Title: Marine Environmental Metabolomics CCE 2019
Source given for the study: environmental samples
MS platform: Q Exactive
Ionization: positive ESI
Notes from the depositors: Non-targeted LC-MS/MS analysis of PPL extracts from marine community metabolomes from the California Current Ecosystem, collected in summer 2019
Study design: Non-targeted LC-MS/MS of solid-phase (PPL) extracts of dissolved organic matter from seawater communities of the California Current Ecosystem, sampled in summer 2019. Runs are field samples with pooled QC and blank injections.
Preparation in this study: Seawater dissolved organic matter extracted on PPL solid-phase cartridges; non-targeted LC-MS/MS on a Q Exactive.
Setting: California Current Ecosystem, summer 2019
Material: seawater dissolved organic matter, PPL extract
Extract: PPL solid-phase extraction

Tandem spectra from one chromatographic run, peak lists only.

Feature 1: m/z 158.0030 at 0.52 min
78.9976 (231)
97.0080 (577)
106.9923 (931)
125.0026 (999)
158.0027 (31)

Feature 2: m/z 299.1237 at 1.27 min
105.0702 (124)
110.0602 (121)
112.0760 (135)
124.0760 (118)
145.1014 (121)
180.0659 (217)
192.1020 (122)
207.1139 (106)
218.0822 (107)
222.0771 (125)
235.1101 (161)
236.0926 (217)
237.1237 (122)
239.1023 (168)
253.1192 (264)
254.1021 (123)
263.1026 (163)
264.0872 (174)
281.1134 (465)
281.1523 (164)
282.0973 (396)
299.1269 (999)

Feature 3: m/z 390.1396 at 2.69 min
217.0860 (229)
219.1010 (231)
221.0803 (238)
245.0803 (320)
249.0754 (228)
263.0917 (413)
273.0769 (247)
273.1084 (215)
281.1019 (244)
291.0863 (627)
291.1224 (273)
309.0968 (923)
309.1327 (240)
319.0813 (332)
319.1177 (277)
327.1062 (579)
337.0915 (771)
337.1285 (387)
355.1022 (999)
355.1381 (258)
372.1538 (236)
373.1053 (284)

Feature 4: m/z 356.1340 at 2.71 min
203.1071 (209)
229.0856 (257)
231.1007 (239)
247.0955 (340)
257.0808 (214)
275.0921 (490)
275.1279 (254)
292.1193 (403)
293.1052 (476)
296.1119 (194)
303.0877 (315)
303.1231 (260)
310.0932 (197)
310.1294 (302)
320.1142 (410)
321.0988 (984)
321.1353 (305)
338.0867 (274)
338.1245 (769)
338.1605 (251)
339.1081 (999)
339.1479 (280)

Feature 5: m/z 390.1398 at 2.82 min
217.0855 (236)
219.1008 (255)
221.0805 (245)
235.0964 (267)
245.0804 (286)
247.0956 (212)
249.0760 (221)
263.0917 (420)
273.0770 (207)
281.1020 (272)
291.0865 (545)
291.1228 (319)
309.0972 (841)
309.1332 (293)
319.0814 (343)
319.1178 (339)
327.1058 (605)
337.0918 (879)
337.1287 (435)
355.1023 (999)
355.1387 (307)
373.1080 (341)

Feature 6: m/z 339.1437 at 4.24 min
145.1012 (404)
157.1012 (413)
159.1171 (355)
173.0963 (442)
187.1119 (465)
201.0909 (405)
203.1068 (373)
215.1068 (572)
229.1219 (607)
233.1160 (424)
247.0959 (444)
247.1328 (382)
257.1170 (623)
275.0923 (426)
275.1288 (798)
285.1123 (332)
293.1407 (480)
303.1246 (564)
321.0980 (334)
321.1371 (999)
322.1309 (732)
339.1487 (830)

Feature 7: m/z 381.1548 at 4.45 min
173.0962 (386)
187.1115 (372)
201.0912 (373)
211.1118 (353)
215.1069 (368)
229.1221 (431)
239.1066 (371)
243.1015 (382)
253.1227 (395)
257.1169 (517)
271.1336 (545)
289.1447 (396)
299.1286 (711)
317.1028 (366)
317.1396 (927)
327.1237 (388)
335.1517 (401)
345.1346 (787)
346.1327 (370)
363.1465 (999)
364.1401 (507)
381.1583 (962)

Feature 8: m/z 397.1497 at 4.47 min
173.0962 (464)
199.1120 (445)
227.1073 (603)
229.1221 (484)
231.1013 (507)
241.1225 (601)
245.1166 (534)
269.1177 (539)
273.1129 (651)
287.1282 (684)
297.1124 (500)
315.1227 (875)
333.1339 (909)
334.1340 (521)
343.1178 (480)
351.1452 (436)
361.1286 (999)
362.1291 (751)
362.1661 (484)
379.1373 (834)
380.1339 (783)
397.1440 (682)

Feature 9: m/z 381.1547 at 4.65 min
157.1012 (333)
173.0963 (355)
201.0913 (317)
211.1120 (328)
215.1070 (381)
229.1222 (474)
243.1382 (357)
253.1230 (317)
257.1168 (449)
271.1332 (585)
289.1441 (412)
299.1282 (705)
303.1237 (349)
317.1024 (328)
317.1389 (914)
327.1227 (352)
335.1500 (459)
345.1338 (687)
346.1333 (393)
363.1454 (999)
364.1404 (485)
381.1582 (794)

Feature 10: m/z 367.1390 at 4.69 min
171.1168 (397)
173.0962 (402)
187.1119 (420)
199.1116 (436)
201.0910 (435)
215.1068 (566)
229.1221 (518)
243.1018 (494)
257.1173 (699)
261.1129 (416)
275.1284 (618)
285.1125 (587)
285.1487 (391)
303.1234 (999)
303.1592 (446)
321.1345 (591)
331.1178 (670)
331.1556 (443)
349.1298 (900)
349.1667 (497)
350.1638 (403)
367.1339 (834)

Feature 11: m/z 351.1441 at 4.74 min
157.1012 (332)
161.0962 (253)
171.1168 (315)
173.0963 (276)
185.0963 (266)
187.1118 (245)
199.1121 (343)
203.1066 (277)
213.1275 (300)
217.1223 (304)
227.1067 (446)
231.1004 (244)
241.1224 (434)
245.1172 (372)
259.1336 (393)
269.1174 (436)
287.1285 (717)
305.1399 (539)
315.1235 (549)
315.1603 (243)
333.1349 (854)
351.1476 (999)

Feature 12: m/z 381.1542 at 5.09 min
104.0710 (703)
173.0962 (348)
182.0215 (378)
187.1118 (327)
215.1067 (425)
229.1222 (472)
243.1380 (399)
250.0838 (727)
253.1226 (338)
257.1172 (487)
271.1333 (573)
273.1488 (324)
289.1442 (469)
299.1281 (603)
303.1234 (338)
317.1388 (930)
335.1505 (474)
345.1338 (872)
346.1341 (334)
363.1421 (999)
364.1393 (377)
381.1509 (677)

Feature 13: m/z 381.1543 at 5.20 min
105.0703 (917)
119.0858 (529)
171.1166 (424)
211.1119 (387)
215.1065 (389)
229.1223 (465)
229.1581 (343)
243.1372 (445)
257.1170 (500)
271.1331 (681)
275.1282 (386)
289.1437 (422)
299.1280 (721)
303.1234 (448)
317.1386 (999)
335.1495 (475)
345.1334 (728)
345.1706 (356)
346.1343 (392)
363.1444 (990)
364.1407 (431)
381.1503 (680)

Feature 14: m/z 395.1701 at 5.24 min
157.1012 (364)
215.1071 (386)
225.1282 (341)
229.1225 (354)
243.1379 (486)
257.1176 (346)
257.1541 (384)
267.1383 (383)
271.1333 (504)
285.1490 (596)
299.1285 (344)
313.1436 (804)
317.1392 (398)
331.1176 (350)
331.1545 (911)
341.1385 (401)
349.1658 (417)
359.1495 (834)
360.1506 (459)
377.1617 (999)
378.1596 (575)
395.1747 (683)

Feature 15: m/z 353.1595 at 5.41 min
145.1012 (319)
159.1168 (328)
161.0962 (306)
171.1171 (306)
173.0961 (322)
187.1116 (378)
201.1276 (386)
203.1069 (333)
215.1070 (393)
229.1222 (569)
243.1381 (625)
247.1329 (385)
257.1177 (336)
271.1334 (675)
275.1282 (414)
289.1439 (999)
307.1546 (588)
317.1390 (790)
318.1405 (334)
335.1496 (932)
336.1503 (494)
353.1581 (640)

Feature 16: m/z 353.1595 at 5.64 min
119.0858 (285)
145.1011 (309)
157.1012 (304)
159.1170 (312)
187.1120 (333)
201.1276 (378)
215.1071 (323)
229.1223 (566)
243.1378 (637)
247.1323 (405)
257.1175 (323)
261.1481 (350)
271.1333 (636)
275.1279 (468)
289.1438 (993)
299.1279 (297)
307.1545 (501)
317.1385 (999)
318.1411 (400)
335.1488 (990)
336.1505 (438)
353.1573 (597)

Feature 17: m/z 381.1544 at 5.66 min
157.1012 (454)
171.1170 (456)
173.0961 (441)
215.1068 (443)
229.1222 (567)
243.1378 (538)
257.1175 (586)
257.1533 (403)
271.1330 (590)
285.1124 (419)
289.1436 (482)
299.1277 (713)
299.1641 (573)
317.1386 (999)
317.1747 (523)
335.1486 (665)
345.1333 (668)
345.1702 (631)
346.1342 (416)
363.1433 (864)
363.1811 (679)
364.1406 (487)

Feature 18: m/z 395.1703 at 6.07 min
101.0602 (344)
107.0860 (350)
109.0652 (329)
161.0962 (365)
171.1170 (343)
215.1067 (342)
229.1221 (371)
243.1385 (445)
267.1380 (359)
271.1329 (442)
285.1488 (581)
289.1434 (372)
299.1282 (397)
313.1432 (698)
317.1385 (486)
331.1540 (999)
349.1649 (462)
359.1489 (649)
360.1500 (578)
377.1577 (919)
378.1585 (646)
395.1667 (691)

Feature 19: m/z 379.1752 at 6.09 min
107.0860 (217)
145.1013 (209)
157.1014 (199)
171.1168 (206)
173.0963 (221)
213.1276 (197)
217.1221 (198)
241.1225 (226)
255.1380 (285)
269.1539 (305)
273.1485 (263)
287.1279 (205)
287.1643 (224)
297.1486 (362)
301.1439 (240)
315.1593 (574)
333.1699 (371)
343.1540 (479)
361.1269 (244)
361.1648 (578)
362.1650 (294)
379.1801 (999)

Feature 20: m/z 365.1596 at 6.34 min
157.1015 (430)
159.1166 (423)
171.1167 (443)
199.1118 (489)
203.1066 (416)
213.1276 (448)
241.1226 (504)
255.1378 (516)
259.1337 (420)
273.1487 (516)
283.1332 (498)
283.1694 (625)
287.1282 (502)
301.1434 (999)
301.1800 (613)
319.1544 (659)
329.1379 (723)
329.1755 (607)
347.1487 (909)
347.1861 (845)
348.1489 (465)
365.1565 (796)

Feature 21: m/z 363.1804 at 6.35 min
145.1013 (315)
157.1015 (342)
171.1169 (289)
225.1275 (280)
229.1223 (333)
239.1434 (302)
243.1377 (349)
253.1581 (295)
257.1169 (291)
257.1536 (385)
271.1331 (381)
271.1692 (364)
281.1537 (400)
285.1484 (338)
299.1278 (390)
299.1641 (781)
303.1594 (338)
317.1382 (394)
317.1748 (590)
327.1590 (556)
345.1331 (451)
345.1702 (999)

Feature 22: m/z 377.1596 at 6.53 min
93.0704 (189)
157.1011 (201)
169.1006 (186)
173.0962 (212)
183.1170 (214)
211.1119 (192)
225.1282 (208)
257.1539 (190)
267.1381 (227)
271.1336 (272)
285.1489 (254)
295.1331 (260)
299.1282 (222)
313.1436 (430)
313.1803 (338)
331.1540 (489)
331.1908 (201)
341.1385 (217)
341.1750 (302)
359.1483 (440)
359.1862 (410)
377.1584 (999)

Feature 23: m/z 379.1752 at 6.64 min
145.1012 (199)
157.1013 (212)
171.1170 (233)
199.1117 (190)
203.1068 (184)
213.1276 (225)
241.1225 (190)
255.1379 (259)
269.1535 (335)
273.1489 (208)
283.1331 (197)
287.1640 (204)
297.1488 (288)
301.1438 (245)
315.1593 (469)
319.1547 (217)
333.1699 (370)
343.1535 (375)
344.1568 (211)
361.1650 (565)
362.1671 (286)
379.1738 (999)

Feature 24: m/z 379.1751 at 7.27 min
107.0859 (388)
121.1012 (410)
133.1014 (460)
145.1012 (474)
157.1011 (490)
199.1117 (406)
255.1375 (599)
269.1543 (532)
273.1488 (424)
287.1649 (401)
297.1487 (466)
301.1440 (558)
315.1595 (793)
316.1625 (384)
319.1546 (398)
333.1702 (746)
343.1537 (589)
343.1920 (385)
344.1570 (541)
361.1643 (999)
362.1675 (731)
379.1721 (919)

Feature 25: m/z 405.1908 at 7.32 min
93.0706 (184)
107.0858 (201)
109.0650 (194)
119.0859 (191)
133.1013 (173)
145.1010 (208)
159.1169 (184)
171.1167 (188)
173.0958 (185)
187.1116 (173)
211.1120 (167)
281.1540 (212)
295.1698 (168)
299.1638 (177)
323.1648 (179)
327.1598 (193)
341.1743 (349)
359.1855 (250)
369.1693 (205)
369.2087 (182)
387.1772 (455)
405.1896 (999)

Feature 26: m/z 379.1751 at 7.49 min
84.0815 (768)
107.0859 (448)
109.0651 (462)
119.0859 (400)
133.1012 (400)
157.1012 (508)
159.1170 (399)
171.1168 (390)
173.0966 (429)
255.1391 (522)
269.1540 (472)
301.1444 (409)
315.1597 (737)
319.1533 (566)
333.1703 (625)
343.1546 (772)
343.1924 (428)
344.1572 (614)
361.1618 (756)
361.2015 (448)
362.1662 (627)
379.1754 (999)

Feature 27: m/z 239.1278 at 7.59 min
83.0498 (378)
105.0340 (824)
107.0858 (169)
109.1016 (317)
119.0859 (239)
121.1014 (266)
123.0806 (444)
133.1014 (269)
137.0963 (205)
139.0753 (180)
151.1118 (233)
153.0909 (202)
161.0963 (237)
163.0754 (692)
163.1120 (259)
179.1066 (740)
181.0860 (189)
193.1225 (297)
197.1173 (891)
221.1169 (278)
221.1528 (276)
239.1264 (999)

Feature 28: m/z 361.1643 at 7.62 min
105.0703 (172)
109.0651 (157)
119.0858 (136)
135.0805 (139)
157.1010 (160)
171.1166 (136)
173.0962 (158)
183.1166 (127)
195.1172 (130)
209.1327 (124)
241.1223 (131)
255.1388 (210)
269.1539 (202)
283.1329 (159)
297.1485 (253)
297.1848 (173)
301.1435 (131)
315.1580 (288)
325.1430 (149)
343.1538 (333)
343.1908 (279)
361.1629 (999)

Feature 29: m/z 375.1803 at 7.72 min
105.0701 (149)
107.0860 (166)
119.0859 (159)
135.0806 (136)
145.1012 (161)
157.1012 (158)
171.1167 (137)
183.1171 (130)
187.1124 (129)
195.1173 (139)
227.1422 (130)
255.1382 (153)
269.1537 (168)
283.1697 (168)
297.1489 (131)
311.1643 (263)
315.1597 (151)
329.1754 (255)
339.1592 (182)
357.1694 (404)
357.2073 (187)
375.1789 (999)

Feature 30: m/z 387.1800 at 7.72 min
81.0706 (108)
95.0862 (91)
105.0705 (81)
107.0860 (117)
109.0653 (89)
119.0859 (109)
131.0859 (83)
133.1015 (98)
145.1010 (103)
157.1017 (92)
171.1167 (86)
173.0966 (86)
189.0913 (83)
199.1122 (79)
281.1545 (91)
295.1696 (87)
323.1642 (150)
327.1580 (80)
341.1756 (151)
369.1697 (256)
369.2085 (103)
387.1790 (999)

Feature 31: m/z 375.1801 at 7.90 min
95.0865 (131)
105.0702 (134)
109.0652 (142)
119.0857 (170)
145.1008 (139)
157.1012 (138)
159.1174 (130)
173.0963 (156)
183.1167 (137)
255.1382 (133)
269.1537 (155)
283.1691 (172)
297.1487 (135)
311.1646 (274)
311.2010 (136)
315.1595 (145)
329.1753 (288)
339.1593 (184)
339.1958 (151)
357.1696 (414)
357.2071 (176)
375.1783 (999)

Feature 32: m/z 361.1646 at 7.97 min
95.0860 (175)
107.0858 (202)
119.0857 (168)
145.1013 (144)
157.1012 (173)
171.1164 (161)
197.1327 (194)
209.1329 (145)
241.1222 (176)
255.1377 (179)
269.1537 (203)
283.1332 (194)
297.1490 (249)
297.1848 (237)
301.1445 (159)
315.1590 (288)
315.1955 (179)
325.1421 (186)
325.1799 (150)
343.1536 (351)
343.1908 (351)
361.1630 (999)

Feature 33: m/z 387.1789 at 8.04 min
81.0705 (58)
95.0859 (58)
100.0999 (112)
107.0858 (71)
109.0652 (59)
119.0857 (64)
121.1012 (64)
131.0858 (61)
133.1011 (61)
145.1017 (76)
157.1009 (66)
159.1170 (57)
171.1173 (63)
199.1123 (59)
281.1526 (62)
309.1480 (59)
323.1643 (79)
323.2009 (62)
341.1747 (90)
369.1710 (96)
369.2064 (79)
387.1781 (999)

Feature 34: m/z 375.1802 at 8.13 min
105.0704 (122)
107.0858 (170)
119.0859 (143)
121.1014 (120)
133.1015 (129)
145.1015 (140)
157.1009 (138)
159.1166 (154)
173.0953 (127)
187.1118 (161)
227.1429 (121)
255.1372 (144)
269.1542 (170)
283.1696 (149)
297.1490 (156)
311.1642 (209)
315.1594 (150)
329.1752 (246)
339.1598 (143)
357.1692 (359)
357.2074 (270)
375.1791 (999)

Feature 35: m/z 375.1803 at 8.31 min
95.0858 (173)
105.0703 (210)
107.0862 (242)
119.0856 (169)
121.1013 (195)
133.1012 (168)
145.1013 (155)
157.1015 (202)
159.1168 (179)
183.1167 (198)
197.1330 (176)
209.1330 (165)
269.1541 (181)
283.1698 (219)
297.1490 (194)
311.1642 (287)
311.2010 (183)
329.1746 (268)
339.1963 (162)
357.1687 (370)
357.2031 (284)
375.1783 (999)

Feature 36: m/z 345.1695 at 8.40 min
107.0859 (106)
119.0858 (135)
135.0804 (118)
145.1013 (115)
157.1018 (128)
159.1171 (131)
171.1178 (130)
197.1332 (112)
211.1125 (122)
225.1282 (146)
239.1430 (154)
253.1600 (121)
257.1534 (121)
267.1386 (124)
271.0714 (132)
281.1544 (185)
285.1490 (121)
299.1650 (248)
309.1491 (130)
327.1596 (410)
327.1958 (165)
345.1687 (999)

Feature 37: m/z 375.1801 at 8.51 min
95.0860 (151)
105.0701 (165)
107.0861 (183)
119.0860 (146)
133.1010 (165)
135.0806 (161)
157.1010 (156)
159.1171 (174)
213.1275 (154)
223.1483 (145)
241.1229 (234)
269.1533 (151)
283.1699 (148)
311.1643 (155)
311.2017 (172)
315.1599 (149)
329.1755 (170)
339.1581 (139)
339.1961 (204)
357.1690 (262)
357.2065 (220)
375.1786 (999)

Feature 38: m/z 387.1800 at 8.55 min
95.0861 (109)
105.0705 (118)
107.0859 (121)
109.0653 (94)
119.0859 (119)
121.1015 (99)
133.1013 (129)
143.0856 (104)
145.1013 (144)
149.0964 (106)
159.1175 (128)
171.1173 (103)
173.0964 (100)
195.1172 (101)
225.1274 (102)
267.1392 (100)
323.1640 (136)
323.2017 (139)
341.1752 (131)
369.1677 (214)
369.2084 (196)
387.1787 (999)

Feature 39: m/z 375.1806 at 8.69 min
93.0703 (148)
107.0858 (174)
109.0648 (168)
119.0857 (207)
133.1011 (175)
145.1011 (179)
157.1011 (166)
159.1163 (166)
161.0962 (150)
171.1170 (178)
173.0963 (148)
283.1329 (168)
283.1667 (192)
311.1640 (163)
311.2005 (186)
315.1587 (156)
329.1746 (209)
339.1632 (174)
339.1931 (194)
357.1713 (257)
357.2080 (285)
375.1786 (999)

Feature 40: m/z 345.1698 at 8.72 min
107.0861 (167)
119.0858 (140)
121.1015 (120)
131.0853 (145)
133.1015 (135)
145.1015 (130)
157.1012 (165)
159.1174 (126)
171.1166 (154)
173.0964 (150)
183.1173 (125)
197.1323 (138)
225.1272 (129)
239.1433 (177)
241.1589 (125)
267.1383 (168)
281.1543 (143)
285.1488 (230)
299.1646 (270)
327.1589 (329)
327.1953 (220)
345.1683 (999)

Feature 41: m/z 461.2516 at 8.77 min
81.0706 (115)
93.0704 (92)
95.0496 (76)
95.0862 (116)
97.0653 (73)
105.0704 (82)
107.0860 (96)
109.0653 (88)
109.1016 (82)
119.0859 (71)
121.1017 (109)
123.0808 (73)
133.1013 (158)
145.1011 (73)
147.1171 (71)
149.0966 (84)
157.1013 (71)
159.1173 (88)
171.1175 (81)
183.1175 (73)
443.2466 (108)
461.2578 (999)

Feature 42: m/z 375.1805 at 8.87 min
93.0703 (160)
107.0859 (285)
109.0651 (175)
119.0857 (208)
121.1014 (161)
133.1016 (160)
145.1012 (182)
159.1174 (201)
171.1167 (168)
173.0961 (161)
185.1322 (158)
197.1325 (166)
245.0785 (384)
301.8987 (283)
311.1638 (233)
311.2008 (176)
329.1749 (156)
329.2117 (201)
339.1957 (180)
357.1716 (294)
357.2075 (392)
375.1781 (999)

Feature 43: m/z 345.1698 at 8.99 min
93.0704 (174)
95.0860 (173)
119.0860 (165)
121.1014 (161)
123.0809 (172)
133.1014 (206)
145.1013 (206)
157.1014 (205)
171.1163 (182)
175.1121 (155)
211.1132 (197)
239.1428 (154)
267.1385 (168)
271.1684 (156)
281.1534 (168)
285.1487 (205)
299.1644 (315)
299.2002 (167)
309.1488 (174)
327.1592 (434)
327.1959 (344)
345.1681 (999)

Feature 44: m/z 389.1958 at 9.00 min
81.0706 (145)
93.0705 (156)
95.0862 (202)
107.0862 (199)
109.1018 (148)
119.0859 (238)
121.1018 (195)
133.1015 (212)
135.0810 (148)
145.1015 (238)
157.1015 (188)
161.0964 (140)
171.1168 (221)
173.0965 (195)
297.1858 (156)
311.1644 (148)
325.1802 (278)
343.1920 (142)
353.1737 (218)
371.1842 (312)
371.2211 (233)
389.1938 (999)

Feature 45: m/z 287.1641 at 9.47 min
119.0859 (38)
121.0652 (57)
121.1014 (59)
133.1014 (89)
137.0961 (43)
145.1016 (46)
149.0962 (194)
157.1010 (54)
159.1169 (82)
171.1171 (49)
172.0886 (42)
183.1171 (51)
185.1326 (51)
187.1119 (186)
201.1275 (60)
211.1118 (53)
227.1431 (104)
229.1224 (535)
241.1589 (74)
245.1537 (44)
269.1538 (112)
287.1631 (999)

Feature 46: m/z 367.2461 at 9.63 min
81.0704 (478)
85.1018 (999)
93.0705 (511)
95.0860 (616)
105.0704 (516)
107.0857 (762)
109.1014 (494)
119.0860 (629)
121.1017 (401)
131.0858 (404)
133.1012 (448)
145.1013 (541)
149.0961 (405)
157.1012 (458)
159.1170 (567)
161.0962 (376)
171.1170 (368)
173.1322 (496)
285.2217 (477)
303.2316 (469)
331.1894 (363)
367.2429 (811)

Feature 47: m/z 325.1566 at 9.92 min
81.0706 (519)
93.0706 (699)
95.0861 (897)
105.0704 (583)
107.0859 (744)
109.0652 (650)
109.1019 (672)
119.0860 (741)
121.1015 (664)
123.0808 (518)
133.1016 (815)
145.1013 (957)
147.1172 (585)
157.1016 (683)
159.1172 (613)
173.0964 (999)
173.1328 (539)
185.1324 (526)
189.1281 (572)
275.1648 (593)
307.1341 (593)
307.1703 (673)

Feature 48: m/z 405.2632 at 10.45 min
81.0705 (229)
91.0549 (160)
93.0704 (263)
95.0859 (428)
105.0704 (210)
107.0857 (259)
109.1014 (363)
119.0860 (231)
121.1015 (243)
123.0806 (146)
123.1172 (171)
127.1120 (224)
133.1013 (306)
137.0966 (148)
145.1013 (152)
147.0804 (149)
149.0235 (999)
159.1168 (178)
171.1167 (222)
173.1332 (152)
278.2196 (168)
328.0140 (306)

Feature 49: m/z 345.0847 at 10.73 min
81.0704 (56)
95.0859 (47)
107.0860 (37)
109.0652 (31)
109.1013 (35)
119.0857 (47)
121.1014 (55)
133.1016 (35)
145.1015 (42)
147.1174 (37)
157.1015 (41)
161.1328 (33)
173.1329 (31)
197.1313 (29)
219.1178 (36)
223.1121 (48)
233.1334 (34)
251.1432 (42)
309.1862 (33)
313.1794 (38)
327.2314 (56)
345.0850 (999)

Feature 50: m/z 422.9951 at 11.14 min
81.0705 (97)
87.0445 (49)
89.0600 (50)
93.0703 (54)
95.0861 (109)
105.0703 (54)
107.0861 (70)
109.1016 (105)
119.0856 (61)
121.1016 (91)
123.1173 (47)
131.0856 (44)
133.1014 (97)
157.1012 (74)
159.1170 (49)
171.1172 (54)
173.0964 (47)
173.1329 (49)
183.1158 (48)
219.1736 (48)
290.1383 (87)
422.9952 (999)

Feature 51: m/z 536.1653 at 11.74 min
91.0579 (146)
149.0449 (197)
167.0555 (266)
221.0845 (31)
223.0638 (40)
225.0429 (55)
239.0949 (81)
281.0507 (155)
283.0305 (84)
299.0617 (999)
344.9763 (181)
359.0281 (87)
415.0365 (118)

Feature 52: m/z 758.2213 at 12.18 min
91.0579 (361)
149.0449 (209)
167.0553 (322)
221.0844 (90)
225.0428 (203)
227.0217 (41)
239.0948 (225)
281.0499 (166)
283.0312 (51)
285.0094 (61)
299.0617 (999)
341.0173 (35)
342.9968 (31)
344.9747 (139)
355.0700 (135)
359.0280 (376)
415.0352 (134)
429.0894 (102)
503.1046 (47)

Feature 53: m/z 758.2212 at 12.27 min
91.0579 (345)
149.0450 (255)
167.0555 (302)
221.0841 (93)
225.0429 (198)
227.0217 (49)
239.0950 (232)
281.0509 (122)
283.0302 (53)
285.0096 (113)
299.0617 (999)
324.9860 (38)
341.0175 (36)
342.9957 (37)
344.9760 (157)
355.0701 (114)
359.0283 (330)
415.0370 (126)
429.0883 (98)
503.1064 (61)

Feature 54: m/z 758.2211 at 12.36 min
91.0579 (359)
149.0449 (235)
167.0555 (345)
221.0844 (104)
225.0429 (231)
227.0220 (48)
239.0949 (237)
268.9780 (31)
281.0510 (154)
283.0305 (61)
285.0103 (101)
299.0616 (999)
324.9860 (31)
341.0158 (39)
342.9971 (44)
344.9764 (182)
355.0700 (103)
359.0286 (353)
415.0369 (126)
429.0887 (85)
503.1075 (44)

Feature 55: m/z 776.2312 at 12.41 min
91.0579 (718)
149.0449 (185)
167.0553 (267)
223.0637 (316)
225.0430 (309)
227.0225 (81)
239.0956 (55)
268.9782 (159)
281.0500 (126)
283.0316 (69)
285.0096 (676)
297.0827 (79)
299.0617 (989)
303.0201 (115)
341.0183 (65)
344.9763 (72)
355.0699 (999)
359.0287 (621)
371.1015 (256)
373.0797 (91)
415.0373 (62)
429.0884 (230)

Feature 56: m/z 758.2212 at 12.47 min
91.0579 (352)
149.0448 (219)
167.0555 (288)
221.0853 (128)
225.0436 (230)
227.0223 (48)
239.0950 (239)
281.0509 (180)
283.0302 (91)
285.0102 (118)
292.8877 (35)
299.0618 (999)
342.9971 (38)
344.9761 (187)
355.0674 (124)
359.0278 (389)
415.0362 (93)
429.0878 (92)
503.1118 (56)
560.7085 (31)
627.3656 (32)

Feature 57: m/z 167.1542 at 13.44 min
84.9603 (999)
102.9707 (252)
120.9811 (141)
125.9864 (32)
143.9969 (57)
167.1543 (261)
